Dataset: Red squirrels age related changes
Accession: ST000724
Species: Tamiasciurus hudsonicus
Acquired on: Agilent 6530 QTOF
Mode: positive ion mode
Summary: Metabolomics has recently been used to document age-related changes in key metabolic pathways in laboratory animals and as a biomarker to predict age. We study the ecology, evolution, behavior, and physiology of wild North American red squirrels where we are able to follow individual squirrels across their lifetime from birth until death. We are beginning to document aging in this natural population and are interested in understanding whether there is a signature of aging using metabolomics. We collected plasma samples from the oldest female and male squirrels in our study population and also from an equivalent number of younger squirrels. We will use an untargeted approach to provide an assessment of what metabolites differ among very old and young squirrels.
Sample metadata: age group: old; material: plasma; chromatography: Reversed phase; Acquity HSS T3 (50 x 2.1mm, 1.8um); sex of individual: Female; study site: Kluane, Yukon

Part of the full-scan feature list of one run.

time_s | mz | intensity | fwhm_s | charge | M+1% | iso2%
1359 | 466.329 | 1.1e4 | 3 | - | - | -
1359 | 501.362 | 4.3e3 | 2 | - | - | -
1359 | 836.572 | 3.6e3 | 3 | - | - | -
1359 | 601.518 | 3.6e3 | 12 | - | - | -
1359 | 694.422 | 3.5e3 | 4 | - | - | -
1359 | 174.957 | 3.3e3 | 13 | - | - | -
1359 | 884.536 | 3.1e3 | 12 | - | - | -
1359 | 173.962 | 3.1e3 | 12 | - | - | -
1360 | 379.282 | 1.7e4 | 2 | - | - | -
1360 | 269.228 | 1.3e4 | 3 | 1 | 27 | -
1360 | 303.232 | 1.1e4 | 5 | - | - | -
1360 | 168.983 | 1.1e4 | 9 | - | - | -
1360 | 309.242 | 7.1e3 | 3 | - | - | -
1360 | 101.965 | 4.9e3 | 14 | - | - | -
1360 | 636.590 | 4.6e3 | 3 | 1 | 46 | -
1360 | 446.802 | 3.8e3 | 3 | 2 | 60 | -
1360 | 127.960 | 3.6e3 | 12 | - | - | -
1360 | 660.400 | 3.5e3 | 3 | - | - | -
1360 | 467.322 | 3.2e3 | 4 | - | - | -
1360 | 299.259 | 2.8e3 | 3 | - | - | -
1360 | 608.996 | 2.7e3 | 14 | - | - | -
1360 | 550.385 | 1.1e4 | 2 | - | - | -
1360 | 432.774 | 5.7e3 | 2 | - | - | -
1361 | 311.163 | 1.5e4 | 5 | - | - | -
1361 | 291.648 | 1.1e4 | 5 | 2 | 29 | -
1361 | 312.162 | 7.6e3 | 5 | - | - | -
1361 | 627.470 | 6.6e3 | 2 | - | - | -
1361 | 551.831 | 5.7e3 | 5 | - | - | -
1361 | 550.828 | 5.1e3 | 4 | - | - | -
1361 | 554.831 | 3.9e3 | 3 | - | - | -
1361 | 310.161 | 3.1e3 | 9 | - | - | -
1361 | 809.540 | 3.1e3 | 3 | - | - | -
1361 | 289.151 | 2.8e3 | 9 | - | - | -
1361 | 812.509 | 3.0e3 | 6 | - | - | -
1363 | 813.010 | 6.7e3 | 5 | - | - | -
1363 | 550.832 | 3.5e3 | 4 | - | - | -
1363 | 260.640 | 3.1e3 | 3 | - | - | -
1363 | 628.295 | 2.6e3 | 5 | - | - | -
1363 | 963.641 | 2.6e3 | 2 | - | - | -
1364 | 808.538 | 1.7e4 | 3 | 1 | 19 | -
1364 | 522.332 | 1.3e4 | 2 | - | - | -
1364 | 809.033 | 8.2e3 | 5 | 1 | 20 | -
1364 | 311.664 | 5.7e3 | 5 | - | - | -
1364 | 784.001 | 5.5e3 | 3 | 2 | 94 | -
1364 | 548.828 | 5.1e3 | 5 | - | - | -
1364 | 622.408 | 4.7e3 | 3 | - | - | -
1364 | 290.150 | 2.9e3 | 2 | - | - | -
1364 | 609.324 | 2.8e3 | 2 | - | - | -
1364 | 535.356 | 2.6e3 | 3 | - | - | -
1364 | 433.782 | 1.3e4 | 3 | 2 | 48 | -
1364 | 619.294 | 1.1e4 | 4 | 1 | 48 | 15
1364 | 329.248 | 1.1e4 | 3 | - | - | -
1364 | 522.822 | 5.4e3 | 5 | 1 | 32 | -
1364 | 445.783 | 4.9e3 | 2 | - | - | -
1364 | 651.325 | 2.9e3 | 3 | - | - | -
1364 | 628.475 | 2.6e3 | 3 | - | - | -
1365 | 361.169 | 1.2e4 | 2 | - | - | -
1365 | 496.359 | 1.0e4 | 2 | - | - | -
1365 | 343.194 | 7.9e3 | 4 | - | - | -
1365 | 468.795 | 7.0e3 | 3 | - | - | -
1365 | 198.128 | 7.0e3 | 3 | - | - | -
1365 | 637.953 | 5.6e3 | 2 | - | - | -
1365 | 872.578 | 4.8e3 | 3 | - | - | -
1365 | 441.273 | 4.1e3 | 4 | - | - | -
1365 | 287.237 | 4.1e3 | 3 | - | - | -
1365 | 469.795 | 3.9e3 | 2 | - | - | -
1365 | 884.540 | 3.6e3 | 9 | 1 | 61 | -
1365 | 638.604 | 3.0e3 | 4 | - | - | -
1365 | 359.169 | 2.8e3 | 3 | - | - | -
1365 | 706.454 | 2.6e3 | 4 | - | - | -
1365 | 385.274 | 1.3e4 | 2 | - | - | -
1365 | 614.342 | 1.2e4 | 2 | - | - | -
1365 | 893.615 | 6.8e3 | 5 | 1 | 62 | 24
1365 | 104.107 | 6.3e3 | 4 | - | - | -
1365 | 842.554 | 5.9e3 | 4 | 1 | 54 | -
1365 | 691.460 | 4.4e3 | 4 | 1 | 53 | -
1365 | 532.356 | 4.0e3 | 5 | - | - | -
1365 | 860.533 | 3.9e3 | 5 | 1 | 71 | 63
1365 | 452.224 | 3.6e3 | 3 | - | - | -
1365 | 265.252 | 3.6e3 | 3 | - | - | -
1365 | 523.356 | 3.5e3 | 3 | - | - | -
1365 | 717.458 | 3.5e3 | 2 | - | - | -
1365 | 664.621 | 3.2e3 | 3 | 1 | 54 | -
1365 | 371.225 | 3.1e3 | 4 | - | - | -
1365 | 818.530 | 3.0e3 | 3 | - | - | -
1366 | 675.486 | 1.4e4 | 3 | - | - | -
1366 | 556.357 | 1.3e4 | 3 | 2 | 53 | -
1366 | 335.255 | 1.2e4 | 4 | 1 | 24 | -
1366 | 693.459 | 1.1e4 | 3 | 1 | 58 | 61
1366 | 542.326 | 1.0e4 | 4 | - | - | -
1366 | 604.314 | 9.2e3 | 4 | 1 | 47 | 49
1366 | 848.573 | 7.8e3 | 3 | 1 | 51 | -
1366 | 338.241 | 6.7e3 | 2 | - | - | -
1366 | 519.339 | 6.7e3 | 3 | - | - | -
1366 | 545.358 | 6.5e3 | 4 | - | - | -
1366 | 681.501 | 6.2e3 | 3 | - | - | -
1366 | 472.818 | 5.7e3 | 3 | - | - | -
1366 | 569.359 | 5.4e3 | 4 | - | - | -
1366 | 557.365 | 4.0e3 | 3 | - | - | -
1366 | 473.326 | 3.6e3 | 3 | - | - | -
